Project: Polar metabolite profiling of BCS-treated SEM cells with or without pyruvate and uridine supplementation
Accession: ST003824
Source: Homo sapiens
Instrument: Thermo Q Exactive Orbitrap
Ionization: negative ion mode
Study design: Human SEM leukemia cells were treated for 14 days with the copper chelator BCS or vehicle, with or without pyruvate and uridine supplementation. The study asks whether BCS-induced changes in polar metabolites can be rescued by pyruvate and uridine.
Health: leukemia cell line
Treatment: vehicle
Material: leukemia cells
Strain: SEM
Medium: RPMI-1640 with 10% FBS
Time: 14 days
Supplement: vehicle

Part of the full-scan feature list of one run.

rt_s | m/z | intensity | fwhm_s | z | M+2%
120 | 795.561 | 9.6e4 | 15 | - | -
120 | 240.033 | 9.3e4 | 7 | - | -
120 | 197.155 | 7.9e4 | 7 | - | -
120 | 273.478 | 7.2e4 | 6 | - | -
120 | 127.004 | 6.7e4 | 21 | - | -
121 | 500.277 | 1.1e5 | 8 | 1 | -
121 | 346.050 | 5.8e5 | 16 | 1 | -
121 | 226.181 | 4.1e5 | 9 | 1 | -
121 | 262.064 | 3.5e5 | 6 | 1 | 32
121 | 376.973 | 3.1e5 | 7 | 1 | -
121 | 253.144 | 2.5e5 | 8 | 1 | -
121 | 480.309 | 2.1e5 | 9 | 1 | -
121 | 351.988 | 9.5e4 | 6 | - | -
121 | 209.095 | 9.4e4 | 6 | - | -
121 | 288.994 | 8.4e4 | 6 | - | -
121 | 179.995 | 7.8e4 | 7 | - | -
121 | 386.934 | 6.5e4 | 7 | - | -
121 | 259.011 | 6.1e4 | 6 | - | -
122 | 332.984 | 3.2e5 | 9 | 1 | -
122 | 302.060 | 3.1e5 | 16 | 1 | -
122 | 591.944 | 9.8e4 | 9 | 1 | -
122 | 477.079 | 7.7e4 | 10 | - | -
123 | 354.962 | 5.7e5 | 9 | 1 | 35
123 | 153.092 | 1.4e5 | 12 | - | -
123 | 155.108 | 1.3e5 | 22 | - | -
123 | 138.002 | 1.1e5 | 10 | - | -
123 | 485.084 | 9.8e4 | 9 | - | -
123 | 776.563 | 9.1e4 | 19 | - | -
123 | 728.562 | 8.9e4 | 18 | - | -
123 | 229.181 | 8.2e4 | 3 | - | -
123 | 307.213 | 7.8e4 | 9 | - | -
123 | 478.294 | 7.2e4 | 8 | - | -
123 | 127.040 | 6.8e4 | 15 | - | -
124 | 498.289 | 7.0e5 | 7 | 1 | -
124 | 270.207 | 7.0e5 | 6 | 1 | -
124 | 584.357 | 4.4e5 | 9 | 1 | 9
124 | 437.267 | 1.0e5 | 9 | 1 | -
124 | 212.012 | 1.0e6 | 9 | 1 | 35
124 | 177.092 | 3.1e5 | 10 | - | -
124 | 221.082 | 3.0e5 | 6 | - | -
124 | 149.010 | 2.7e5 | 9 | - | -
124 | 166.040 | 2.7e5 | 9 | - | -
124 | 318.967 | 1.7e5 | 8 | - | -
124 | 199.134 | 1.7e5 | 18 | - | -
124 | 582.342 | 1.5e5 | 9 | 1 | -
124 | 74.006 | 1.3e5 | 6 | - | -
124 | 301.011 | 1.3e5 | 7 | - | -
124 | 117.034 | 1.3e5 | 4 | - | -
124 | 163.113 | 1.2e5 | 21 | - | -
124 | 149.097 | 1.1e5 | 10 | - | -
124 | 255.113 | 9.7e4 | 6 | - | -
124 | 240.160 | 9.4e4 | 8 | - | -
124 | 667.192 | 7.7e4 | 6 | - | -
124 | 256.155 | 7.2e4 | 5 | - | -
124 | 446.897 | 6.6e4 | 9 | - | -
124 | 215.129 | 6.5e4 | 10 | - | -
124 | 287.223 | 6.3e4 | 8 | - | -
125 | 482.254 | 2.3e5 | 16 | 2 | -
125 | 362.957 | 1.3e5 | 8 | - | -
125 | 303.947 | 1.1e5 | 7 | - | -
126 | 201.113 | 4.6e5 | 9 | - | -
126 | 279.044 | 3.9e5 | 6 | 1 | -
126 | 229.959 | 1.5e5 | 12 | - | -
126 | 323.034 | 1.4e5 | 6 | - | -
126 | 471.069 | 1.4e5 | 9 | 1 | -
126 | 249.170 | 9.7e4 | 9 | - | -
126 | 282.020 | 7.6e4 | 6 | - | -
126 | 272.186 | 5.9e4 | 5 | - | -
127 | 394.965 | 9.0e5 | 3 | 1 | -
127 | 257.981 | 1.9e5 | 3 | - | -
127 | 344.027 | 4.6e5 | 7 | 1 | 10
127 | 556.327 | 2.4e5 | 9 | 1 | 13
127 | 256.192 | 2.2e5 | 7 | 1 | -
127 | 155.071 | 1.1e5 | 31 | - | -
127 | 215.165 | 1.1e5 | 15 | - | -
127 | 211.098 | 1.0e5 | 15 | - | -
127 | 463.063 | 7.2e4 | 12 | - | -
127 | 125.097 | 7.2e4 | 24 | - | -
127 | 241.108 | 5.9e4 | 10 | - | -
128 | 263.023 | 7.0e4 | 6 | - | -
129 | 214.018 | 3.0e5 | 8 | - | -
129 | 214.181 | 2.0e5 | 8 | - | -
129 | 170.985 | 1.5e5 | 8 | - | -
129 | 168.984 | 1.1e5 | 8 | - | -
129 | 378.022 | 9.5e4 | 8 | - | -
129 | 169.098 | 9.3e4 | 43 | - | -
129 | 329.233 | 6.0e4 | 7 | - | -
130 | 272.062 | 1.4e5 | 6 | - | -
130 | 465.018 | 1.1e5 | 6 | 1 | -
130 | 393.981 | 8.1e5 | 6 | 1 | 8
130 | 197.996 | 6.1e5 | 7 | - | -
130 | 224.038 | 2.8e5 | 6 | - | -
130 | 136.040 | 1.8e5 | 13 | - | -
130 | 141.092 | 1.6e5 | 19 | - | -
130 | 307.112 | 1.6e5 | 8 | 1 | -
130 | 268.028 | 1.3e5 | 6 | - | -
130 | 182.009 | 1.2e5 | 13 | - | -
130 | 169.123 | 9.0e4 | 24 | - | -
130 | 255.984 | 8.0e4 | 7 | - | -
130 | 489.025 | 6.4e4 | 8 | - | -
